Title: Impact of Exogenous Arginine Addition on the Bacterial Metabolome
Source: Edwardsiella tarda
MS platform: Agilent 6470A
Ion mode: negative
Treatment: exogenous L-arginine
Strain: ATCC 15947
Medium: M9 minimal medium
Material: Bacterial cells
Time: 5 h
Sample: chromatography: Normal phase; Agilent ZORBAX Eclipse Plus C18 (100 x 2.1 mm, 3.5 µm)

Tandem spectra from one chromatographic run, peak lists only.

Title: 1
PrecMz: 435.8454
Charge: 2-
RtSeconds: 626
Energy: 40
productMz: [66.8070,78.9578,110.9840,167.0104,185.0209,267.1636,267.2330,268.2362]
h: [1,8,7,12,2,1,100,15]

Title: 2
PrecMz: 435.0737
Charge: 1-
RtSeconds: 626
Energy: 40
productMz: [78.9578,110.9840,167.0105,185.0210,267.1647,267.2331,268.2356]
h: [9,7,9,2,1,100,2]

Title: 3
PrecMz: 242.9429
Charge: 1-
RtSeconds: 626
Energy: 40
productMz: [118.9651,146.9601,174.9552,202.9922,223.0003]
h: [18,71,100,3,5]

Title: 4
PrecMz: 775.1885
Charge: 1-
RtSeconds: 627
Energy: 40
productMz: [78.9577,110.9839,112.9844,167.0096,180.9729,185.0195,234.9995,248.9611,267.2329,325.8498,335.2217,435.2508,503.2388,538.9358]
h: [9,6,52,19,6,4,4,5,100,4,4,27,39,4]

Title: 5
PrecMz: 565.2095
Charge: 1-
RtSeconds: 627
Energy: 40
productMz: [60.0191,78.9579,110.9836,152.9949,164.9261,167.0107,205.9272,212.9698,222.1397,267.2339,268.9734,387.1625,519.2073]
h: [22,86,32,34,35,51,21,25,27,22,53,51,100]

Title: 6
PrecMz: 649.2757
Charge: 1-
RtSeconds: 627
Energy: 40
productMz: [78.9578,104.9526,152.9947,171.0057,267.2324,421.2366,492.4644,649.2806]
h: [100,15,68,41,12,11,8,33]

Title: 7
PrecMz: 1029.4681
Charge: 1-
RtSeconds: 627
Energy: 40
productMz: [78.9579,110.9841,152.9946,167.0096,263.7647,267.2327,267.2654,268.2376,435.2517,436.2537,503.2387,893.4999]
h: [15,7,3,11,2,100,5,7,40,3,22,7]

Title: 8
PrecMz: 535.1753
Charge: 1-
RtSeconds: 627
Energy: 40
productMz: [78.9578,110.9838,115.9192,152.9950,178.8835,179.8907,193.9071,194.9154,196.8939,255.2326,256.2362,267.2297,491.1878,535.1766]
h: [96,26,20,24,22,30,41,16,19,29,17,19,42,100]

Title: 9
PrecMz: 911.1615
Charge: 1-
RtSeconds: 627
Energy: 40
productMz: [78.9577,112.9844,167.0100,180.9726,248.9605,267.2326,435.2531,446.9262,503.2343,639.2103,695.1466,695.2614,709.3112,721.2681]
h: [9,100,14,11,29,87,24,9,38,12,12,10,9,8]

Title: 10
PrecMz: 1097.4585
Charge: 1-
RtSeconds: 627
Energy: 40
productMz: [78.9578,110.9839,112.9840,167.0104,168.9122,218.7596,267.2330,435.2493,448.1344,503.2367,625.2380,893.4968]
h: [10,8,5,15,4,7,100,27,4,24,4,7]

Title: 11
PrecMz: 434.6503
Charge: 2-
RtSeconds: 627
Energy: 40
productMz: [66.8068,78.9578,110.9841,167.0105,185.0207,217.8487,267.2329]
h: [1,6,6,11,2,4,100]

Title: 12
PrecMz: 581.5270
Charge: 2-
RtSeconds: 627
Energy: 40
productMz: [104.9526,106.3178,112.9846,144.0886,152.9953,217.8400,217.8714,224.8517,240.9302,267.9850,428.8112,517.2954,561.0142,609.8344]
h: [47,22,28,20,38,100,28,45,33,19,20,20,26,24]

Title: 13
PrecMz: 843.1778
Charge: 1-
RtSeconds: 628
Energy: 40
productMz: [78.9580,110.9844,112.9844,167.0106,180.9721,184.8485,221.2785,248.9597,267.2329,435.2527,446.9242,503.2386,571.2256,639.2219]
h: [9,7,75,21,18,5,22,22,100,18,5,51,7,6]

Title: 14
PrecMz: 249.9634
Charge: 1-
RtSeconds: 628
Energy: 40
productMz: [51.0309,79.9560,112.9842,113.9878,147.0122,182.9870,218.7494,218.7781,221.2472,221.2785]
h: [8,19,100,86,8,8,22,9,12,17]

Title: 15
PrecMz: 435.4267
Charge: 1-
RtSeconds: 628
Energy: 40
productMz: [78.9578,110.9839,167.0104,185.0214,267.2330,268.2365]
h: [9,7,10,2,100,6]

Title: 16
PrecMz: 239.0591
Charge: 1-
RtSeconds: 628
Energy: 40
productMz: [68.8835,74.9896,91.0210,93.0002,102.9555,104.9418,112.9845,149.0084,206.9970,218.1560,218.1833,223.0026,223.0278,224.0286]
h: [2,9,7,3,46,2,6,3,2,12,9,4,100,3]

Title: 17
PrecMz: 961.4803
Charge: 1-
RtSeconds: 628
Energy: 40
productMz: [78.9577,110.9838,112.9844,167.0108,185.0212,218.7619,267.2327,267.2655,268.2351,435.2512,435.3164,503.2371,634.3795,893.4913]
h: [14,8,2,10,3,2,100,4,4,57,4,13,2,13]

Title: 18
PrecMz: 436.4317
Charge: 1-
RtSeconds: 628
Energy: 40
productMz: [67.0578,78.9578,110.9840,167.0106,168.0140,185.0209,267.2330,268.2365,268.3072,269.2392]
h: [1,12,8,10,2,2,25,100,1,4]

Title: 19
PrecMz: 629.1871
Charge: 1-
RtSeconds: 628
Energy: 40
productMz: [78.9580,102.9556,112.9845,177.0731,219.8843,267.2330,435.2553,436.8352,464.5118,493.2117]
h: [27,40,15,12,14,100,26,13,15,45]

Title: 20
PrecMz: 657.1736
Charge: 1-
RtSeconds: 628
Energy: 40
productMz: [100.9325,112.9843,115.9196,130.9429,152.9947,180.9722,224.8424,224.8643,248.9603,316.9477,384.9370,385.1919,452.9248,504.7638]
h: [4,100,12,13,2,10,2,2,45,36,6,2,2,2]

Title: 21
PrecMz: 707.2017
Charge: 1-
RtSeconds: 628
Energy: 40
productMz: [78.9577,110.9841,112.9844,167.0108,180.9716,219.2570,234.9996,267.2328,268.2367,335.2214,435.2511,457.2368,503.2387,593.2075]
h: [10,8,36,16,5,3,3,100,4,4,30,2,41,3]

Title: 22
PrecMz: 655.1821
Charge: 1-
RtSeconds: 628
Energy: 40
productMz: [61.9871,78.9579,117.1440,153.8873,167.0107,267.2329,278.1473,296.9687,387.1636,397.1906,416.4878,519.2050,540.0107,587.1967]
h: [44,100,46,45,80,75,44,52,55,69,47,92,49,57]

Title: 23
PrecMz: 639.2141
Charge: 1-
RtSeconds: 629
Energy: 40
productMz: [78.9577,110.9842,112.9844,167.0105,185.0215,234.9988,267.2328,268.2372,335.2218,435.2514,436.2552,457.2366,503.2387,503.3228]
h: [10,8,19,15,3,3,100,4,2,57,3,2,30,1]

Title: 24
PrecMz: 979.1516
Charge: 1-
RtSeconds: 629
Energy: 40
productMz: [78.9579,112.9844,167.0104,180.9725,248.9602,267.2331,316.9483,378.9405,435.2534,446.9302,503.2406,514.9183,593.2090,639.2155]
h: [21,100,16,14,28,95,22,12,22,19,15,15,14,13]

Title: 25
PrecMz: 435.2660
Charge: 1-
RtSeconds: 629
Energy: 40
productMz: [78.9578,110.9841,167.0105,185.0214,267.2331,268.2359]
h: [10,8,10,2,100,3]

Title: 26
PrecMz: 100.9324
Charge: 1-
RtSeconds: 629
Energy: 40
productMz: [83.9294,85.9999,100.9323]
h: [1,3,100]

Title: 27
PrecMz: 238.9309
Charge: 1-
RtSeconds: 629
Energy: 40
productMz: [74.9895,91.0208,102.9555,112.9843,130.8313,178.0813,198.9986,218.7635,218.9865,223.0023,223.0279,224.0279]
h: [6,8,48,4,2,2,3,11,4,3,100,3]

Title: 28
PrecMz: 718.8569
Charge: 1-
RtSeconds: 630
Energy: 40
productMz: [78.9575,146.9600,174.9552,199.9591,220.2195,242.9433,310.9316,378.9185]
h: [13,31,100,11,60,38,25,35]

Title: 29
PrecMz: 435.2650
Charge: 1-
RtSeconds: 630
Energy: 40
productMz: [78.9578,110.9840,167.0105,185.0211,219.0094,267.2331,267.2592,268.2365]
h: [11,8,9,2,1,100,2,3]

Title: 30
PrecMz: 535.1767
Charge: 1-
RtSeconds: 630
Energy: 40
productMz: [78.9578,110.9840,115.9193,116.9275,152.9948,178.8839,179.8910,193.9074,196.8946,267.2352,337.3563,491.1871,535.1771]
h: [100,25,20,13,31,17,22,34,20,25,13,46,80]

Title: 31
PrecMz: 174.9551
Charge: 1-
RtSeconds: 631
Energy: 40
productMz: [100.9247,102.9701,116.9192,116.9273,117.9272,118.9650,132.9809,146.9247,146.9601,146.9882,154.9924,160.9758,174.9551]
h: [2,2,2,2,2,35,1,1,100,2,1,6,14]

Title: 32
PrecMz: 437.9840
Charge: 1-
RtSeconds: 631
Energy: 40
productMz: [78.9578,80.9621,110.9840,111.9878,112.9885,167.0104,168.0138,169.0149,185.0213,187.0257,267.2328,268.2362,269.2393,270.2428]
h: [17,3,10,2,3,11,4,6,2,2,53,50,100,7]

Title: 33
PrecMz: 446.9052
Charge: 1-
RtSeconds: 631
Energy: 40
productMz: [54.9154,146.9601,174.9552,218.1745,218.1997,242.9434,255.0075,301.3550,310.3364]
h: [4,49,100,7,34,40,4,4,3]

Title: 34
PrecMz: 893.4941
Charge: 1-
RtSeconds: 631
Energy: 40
productMz: [70.9115,78.9579,110.9842,167.0105,212.2260,224.8547,252.2778,267.2330,268.2373,435.2516,642.4652,835.7562,861.1754,893.5052]
h: [2,13,7,10,2,2,2,100,4,58,2,2,2,8]

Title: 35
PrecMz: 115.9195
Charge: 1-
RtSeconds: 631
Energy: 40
productMz: [99.9246,100.9247,115.9197]
h: [27,2,100]

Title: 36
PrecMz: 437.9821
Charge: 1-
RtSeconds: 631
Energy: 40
productMz: [78.9578,80.9620,110.9841,112.9888,167.0105,168.0135,169.0147,185.0213,187.0255,221.2194,267.2330,268.2365,269.2394,270.2423]
h: [17,3,10,3,11,4,5,2,1,2,52,47,100,6]

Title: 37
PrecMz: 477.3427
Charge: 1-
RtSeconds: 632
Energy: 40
productMz: [104.9932,106.9770,141.9744,152.9957,216.9914,261.7582,281.2501,305.7224]
h: [58,68,57,85,56,59,100,65]

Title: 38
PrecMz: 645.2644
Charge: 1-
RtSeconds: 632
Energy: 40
productMz: [78.9574,130.9439,152.9952,217.8204,217.8468,281.2483,509.2857,577.6791]
h: [16,13,28,100,29,55,55,11]

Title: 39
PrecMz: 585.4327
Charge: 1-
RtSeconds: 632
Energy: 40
productMz: [146.9594,152.9957,205.1593,281.2462,585.4338]
h: [12,13,22,14,100]

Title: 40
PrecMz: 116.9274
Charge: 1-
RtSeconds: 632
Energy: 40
productMz: [99.9246,100.9247,116.9277]
h: [19,4,100]

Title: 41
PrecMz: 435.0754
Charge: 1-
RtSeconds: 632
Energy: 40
productMz: [78.9578,110.9840,167.0105,185.0214,267.2332,267.3016,268.2363]
h: [8,7,9,2,100,1,3]

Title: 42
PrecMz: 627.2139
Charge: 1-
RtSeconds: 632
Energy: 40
productMz: [63.0000,78.9578,112.9842,224.8554,250.8605,255.2331,423.2559,491.2384,549.4411]
h: [8,13,27,11,9,100,48,25,9]

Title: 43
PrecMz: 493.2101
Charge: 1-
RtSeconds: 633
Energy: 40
productMz: [78.9577,110.9840,152.9945,167.0102,218.7503,255.2320,257.2395,267.2328,268.2369,295.2650,296.2681,425.2574,435.2527,493.2117]
h: [21,8,7,10,8,5,6,100,12,7,20,8,27,33]

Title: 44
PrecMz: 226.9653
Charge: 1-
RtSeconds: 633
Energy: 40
productMz: [56.8998,65.0280,70.9974,86.9925,92.9944,102.9874,114.9873,130.9824,142.9913,158.9775,159.0069,162.9981,216.1720,219.9186]
h: [6,6,7,8,11,14,18,84,19,100,6,9,7,44]

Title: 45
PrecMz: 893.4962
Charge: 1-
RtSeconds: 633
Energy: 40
productMz: [78.9578,101.8884,110.9841,112.9844,167.0104,267.2328,268.2361,331.1776,417.2412,435.2507,562.8864,688.0894,893.4946]
h: [15,3,8,4,11,100,4,4,3,76,3,3,8]

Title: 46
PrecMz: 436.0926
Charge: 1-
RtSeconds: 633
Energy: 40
productMz: [78.9578,110.9840,167.0105,168.0138,185.0211,267.2332,267.2592,267.3024,268.2363]
h: [12,9,12,1,3,100,2,1,42]

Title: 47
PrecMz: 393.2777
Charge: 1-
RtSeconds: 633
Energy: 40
productMz: [107.9921,115.9197,130.9428,188.9324,217.8615,225.1860,248.2836,286.0037,321.0085]
h: [9,9,14,8,100,38,7,8,10]

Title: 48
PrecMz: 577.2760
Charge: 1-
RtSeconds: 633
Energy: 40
productMz: [78.9581,100.9321,115.9195,130.9427,152.9949,186.0380,227.0318,281.2488,281.2831,298.6733,432.2528,509.2885]
h: [25,9,20,18,44,6,7,100,6,6,6,94]

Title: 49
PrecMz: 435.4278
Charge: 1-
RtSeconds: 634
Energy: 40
productMz: [78.9578,110.9840,167.0105,185.0213,267.2331,267.3042,268.2365]
h: [10,7,10,2,100,1,5]

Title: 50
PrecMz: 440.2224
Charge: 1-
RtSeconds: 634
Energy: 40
productMz: [99.9245,115.9195,155.9507,275.8502,283.2637,440.2227]
h: [100,12,36,4,12,76]

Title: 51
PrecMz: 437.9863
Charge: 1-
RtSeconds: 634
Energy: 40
productMz: [78.9578,80.9620,110.9840,112.9877,152.9952,167.0106,168.0138,169.0147,267.2329,268.2032,268.2362,269.2394,269.2737,270.2426]
h: [20,2,11,3,2,8,5,5,54,2,49,100,1,8]

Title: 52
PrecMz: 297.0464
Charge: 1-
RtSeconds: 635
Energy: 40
productMz: [92.9268,102.9557,112.9851,132.9803,149.0087,158.8874,160.9750,228.9884,256.9843,264.9834,276.9919,297.0477]
h: [35,14,9,16,46,9,20,17,17,25,13,100]

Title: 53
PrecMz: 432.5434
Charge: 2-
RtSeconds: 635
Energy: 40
productMz: [105.8902,142.4011,235.3577,303.4516,347.7028,695.0129]
h: [46,56,54,100,55,72]

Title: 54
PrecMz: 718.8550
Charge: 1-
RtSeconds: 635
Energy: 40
productMz: [146.9602,174.9551,224.8591,242.9430,310.9309,378.9203,565.8631]
h: [35,100,12,24,30,24,9]

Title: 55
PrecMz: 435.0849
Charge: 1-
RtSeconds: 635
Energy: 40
productMz: [78.9578,110.9841,167.0106,185.0214,218.7931,267.2331,267.3015,268.2361]
h: [9,7,9,3,2,100,1,2]

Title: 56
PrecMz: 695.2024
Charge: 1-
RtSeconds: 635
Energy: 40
productMz: [78.9576,110.9841,112.1527,112.9843,115.9200,135.1146,167.0102,218.0201,218.0456,255.2325,423.2523,470.5310,491.2373]
h: [10,12,7,43,7,8,14,9,79,100,33,8,46]

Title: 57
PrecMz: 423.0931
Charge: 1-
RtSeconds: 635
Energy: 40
productMz: [78.9578,110.9840,167.0105,185.0215,255.2330,256.2364]
h: [10,7,10,2,100,2]

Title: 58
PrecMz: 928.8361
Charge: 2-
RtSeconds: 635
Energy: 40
productMz: [130.9433,152.9939,180.9718,248.9602,303.4584,316.9473,384.9353,414.0034,452.9222,520.9095,588.9030,656.8877,694.7692,792.8522]
h: [13,9,47,100,11,53,81,8,75,78,36,9,10,10]

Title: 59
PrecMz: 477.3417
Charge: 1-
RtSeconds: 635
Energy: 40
productMz: [83.8703,131.1527,173.0442,206.8212,224.8536,224.8766,234.8927,253.2152,283.2098]
h: [69,67,89,64,100,87,74,68,73]

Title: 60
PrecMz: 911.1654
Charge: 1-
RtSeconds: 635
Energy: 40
productMz: [78.9577,112.9845,167.0107,180.9714,248.9607,267.2324,339.3058,435.2545,446.9291,503.2428,593.2098]
h: [15,91,14,13,26,100,9,18,11,33,14]

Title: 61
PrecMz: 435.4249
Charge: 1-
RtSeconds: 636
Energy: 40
productMz: [78.9578,110.9839,167.0106,185.0212,219.0948,267.1648,267.2331,268.2363]
h: [8,7,10,3,1,1,100,6]

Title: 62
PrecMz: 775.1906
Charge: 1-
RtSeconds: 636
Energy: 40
productMz: [90.0146,112.9844,122.1438,167.0098,180.9730,205.1593,211.7942,267.2329,399.7053,435.2531,457.2412,503.2399,633.1965]
h: [7,56,7,24,8,12,7,100,8,27,8,41,9]

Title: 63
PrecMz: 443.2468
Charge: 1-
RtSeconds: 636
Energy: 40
productMz: [102.9555,112.9843,152.9950,159.0839,170.9435,218.7498,238.9312,306.9190,359.1024,359.1534,360.1559,427.2156,428.2178,443.2460]
h: [40,10,3,4,6,5,14,3,4,100,7,45,4,19]

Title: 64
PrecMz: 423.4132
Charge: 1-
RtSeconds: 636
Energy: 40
productMz: [78.9578,110.9840,167.0105,185.0211,255.2330,255.2963,256.2363]
h: [10,7,11,2,100,1,5]

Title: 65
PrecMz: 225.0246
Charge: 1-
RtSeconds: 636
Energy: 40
productMz: [63.8934,80.9646,89.0234,101.0351,151.0049,157.0104,204.9895,218.7984,218.8062,218.8291,218.8540,218.8968,225.0255]
h: [7,8,17,8,9,9,35,9,8,52,26,11,100]

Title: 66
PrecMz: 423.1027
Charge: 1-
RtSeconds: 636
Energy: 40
productMz: [78.9578,110.9840,167.0105,185.0213,218.0373,255.1692,255.2330,256.2368]
h: [9,8,10,2,2,1,100,2]

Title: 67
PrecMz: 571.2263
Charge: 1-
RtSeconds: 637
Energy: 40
productMz: [78.9578,110.9839,112.9845,167.0105,185.0214,267.2068,267.2328,268.2361,435.2512,436.2564,503.2390,504.2486]
h: [8,7,4,10,3,1,100,3,49,2,24,1]

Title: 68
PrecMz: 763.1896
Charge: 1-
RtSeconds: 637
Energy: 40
productMz: [110.9836,112.9844,150.1188,167.0109,177.8205,180.9711,199.9463,232.9502,255.2324,423.2491,487.9087,491.2404,689.7753]
h: [10,75,11,23,14,10,14,10,100,30,13,44,16]

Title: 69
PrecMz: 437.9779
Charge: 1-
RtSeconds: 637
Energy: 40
productMz: [78.9578,80.9619,110.9839,167.0105,168.0138,169.0149,185.0215,218.7672,267.2328,267.2652,268.2363,269.2126,269.2396,270.2426]
h: [19,2,11,8,5,6,3,5,52,3,50,7,100,6]

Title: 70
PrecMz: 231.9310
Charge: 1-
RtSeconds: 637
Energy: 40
productMz: [99.9248,115.9192,187.9413,218.0423,218.0686]
h: [27,17,17,100,14]

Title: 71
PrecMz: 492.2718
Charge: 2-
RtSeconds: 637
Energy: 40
productMz: [78.9578,110.9837,152.9949,167.0106,196.0373,221.8281,227.2016,255.2328,256.2362,267.2330,295.2639,423.2529,424.2545,492.2701]
h: [20,10,11,10,5,5,18,35,100,49,46,5,87,21]

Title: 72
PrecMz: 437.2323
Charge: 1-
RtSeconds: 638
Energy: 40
productMz: [78.9578,80.9621,110.9838,112.9883,164.9255,167.0103,168.0141,169.0149,185.0209,267.2329,268.2363,269.2116,269.2395,270.2424]
h: [17,4,10,3,2,10,4,5,3,53,42,9,100,2]

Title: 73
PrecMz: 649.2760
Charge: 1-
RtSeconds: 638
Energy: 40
productMz: [78.9578,104.9528,112.9844,152.9945,167.0108,171.0052,219.2416,219.2672,240.9297,255.2322,308.9177,421.2357,445.9125,649.2787]
h: [100,33,18,74,23,38,39,18,12,13,15,17,8,32]

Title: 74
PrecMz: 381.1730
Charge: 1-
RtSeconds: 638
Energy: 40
productMz: [78.9579,99.9246,115.9193,116.9274,149.0967,152.9949,170.9138,174.9555,218.1525,340.9880,381.1713]
h: [53,60,27,88,9,100,9,19,9,10,84]

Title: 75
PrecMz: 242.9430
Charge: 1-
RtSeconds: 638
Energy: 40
productMz: [118.9651,128.9949,146.9601,160.9759,174.9552,223.0002]
h: [17,2,74,3,100,2]

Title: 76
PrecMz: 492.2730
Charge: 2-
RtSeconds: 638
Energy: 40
productMz: [78.9577,110.9840,152.9944,167.0101,185.0210,196.0376,227.2010,255.2325,256.2361,267.2327,295.2638,423.2511,424.2543,492.2668]
h: [20,10,12,14,3,3,20,38,98,45,40,4,100,24]

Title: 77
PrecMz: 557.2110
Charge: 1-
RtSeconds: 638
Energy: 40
productMz: [78.9578,105.9941,110.9746,148.9558,152.9955,219.8368,253.2183,284.9304,421.2369,489.2199]
h: [38,15,33,39,32,91,100,14,62,27]

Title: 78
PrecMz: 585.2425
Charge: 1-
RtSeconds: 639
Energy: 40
productMz: [78.9583,174.9546,217.7886,217.8275,217.8660,218.7764,218.8171,218.8382,218.8618,281.2484,380.9016,449.2669,517.2568]
h: [5,9,8,21,5,5,10,27,15,100,5,28,20]

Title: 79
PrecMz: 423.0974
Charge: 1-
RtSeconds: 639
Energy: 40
productMz: [78.9578,110.9840,167.0105,185.0210,218.8902,255.1675,255.2329,256.2364]
h: [10,8,10,3,2,1,100,2]

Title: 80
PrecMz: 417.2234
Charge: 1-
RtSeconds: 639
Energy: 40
productMz: [74.0373,82.8871,102.9553,112.9843,281.2486,348.9903,349.2350]
h: [22,22,39,69,100,22,95]

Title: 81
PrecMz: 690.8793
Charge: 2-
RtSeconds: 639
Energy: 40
productMz: [112.9842,130.9431,180.9719,248.9605,262.4266,303.4582,307.0061,316.9462,384.9366,444.2957,520.9094,788.1680,1257.0219]
h: [100,12,17,37,12,14,14,26,18,13,15,12,13]

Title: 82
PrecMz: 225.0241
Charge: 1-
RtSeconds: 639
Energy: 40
productMz: [89.0234,204.9886,217.7993,225.0252]
h: [14,30,100,84]

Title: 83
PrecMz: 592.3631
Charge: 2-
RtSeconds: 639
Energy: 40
productMz: [112.9842,149.5795,152.9946,167.0106,196.2100,220.7770,267.2330,279.2328,280.2368,283.5013,290.6449,331.8667,415.2224,457.2343]
h: [7,7,52,9,7,27,27,100,13,7,7,7,9,7]

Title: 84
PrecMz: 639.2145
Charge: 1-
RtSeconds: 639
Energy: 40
productMz: [55.0356,61.9195,78.9578,110.9840,112.9844,167.0107,267.2327,335.2216,400.7086,435.2513,436.2558,503.2376,598.7009]
h: [2,3,12,7,23,10,100,3,3,51,3,24,3]

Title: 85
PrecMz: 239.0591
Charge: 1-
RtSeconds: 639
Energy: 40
productMz: [74.9896,90.0007,90.9077,91.0209,93.0001,102.9555,112.0506,112.9840,149.0084,185.1268,206.9965,222.9745,223.0278,224.0288]
h: [7,1,1,7,2,50,1,3,3,1,2,2,100,4]

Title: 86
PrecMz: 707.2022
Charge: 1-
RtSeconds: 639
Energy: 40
productMz: [55.9549,78.9579,110.9841,112.9842,167.0104,185.0211,218.7456,267.2327,310.3341,404.8701,435.2537,503.2377,615.6151]
h: [4,13,6,40,12,4,14,100,5,6,28,44,4]

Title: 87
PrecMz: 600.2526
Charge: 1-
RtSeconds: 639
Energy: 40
productMz: [78.9578,152.9949,217.7535,217.7910,224.8476,267.2332,279.2341,280.2341,337.9594,393.0798,444.8616,464.2787]
h: [25,24,43,23,21,100,22,11,13,11,13,43]

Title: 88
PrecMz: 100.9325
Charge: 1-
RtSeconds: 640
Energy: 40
productMz: [71.0750,83.9296,85.9998,100.9323]
h: [1,1,4,100]

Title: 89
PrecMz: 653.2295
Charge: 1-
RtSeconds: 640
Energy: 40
productMz: [78.9574,112.9841,193.0358,218.9384,218.9655,281.2481,281.2816,356.3328,449.2652,513.3723,517.2523]
h: [6,19,6,34,15,100,4,6,43,7,19]

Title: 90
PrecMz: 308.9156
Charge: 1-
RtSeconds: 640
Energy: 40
productMz: [83.8861,96.9587,104.9525,112.9842,172.9411,204.9878,218.0337,224.9953]
h: [5,5,100,11,7,12,58,5]

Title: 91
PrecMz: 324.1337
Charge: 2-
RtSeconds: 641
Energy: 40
productMz: [60.1562,61.9873,78.9579,87.0983,96.5580,152.9947,171.5976,219.9392,224.8475,255.4565,256.2375,267.2326,309.6912,381.0948]
h: [14,14,26,12,12,100,13,27,28,14,18,89,13,13]
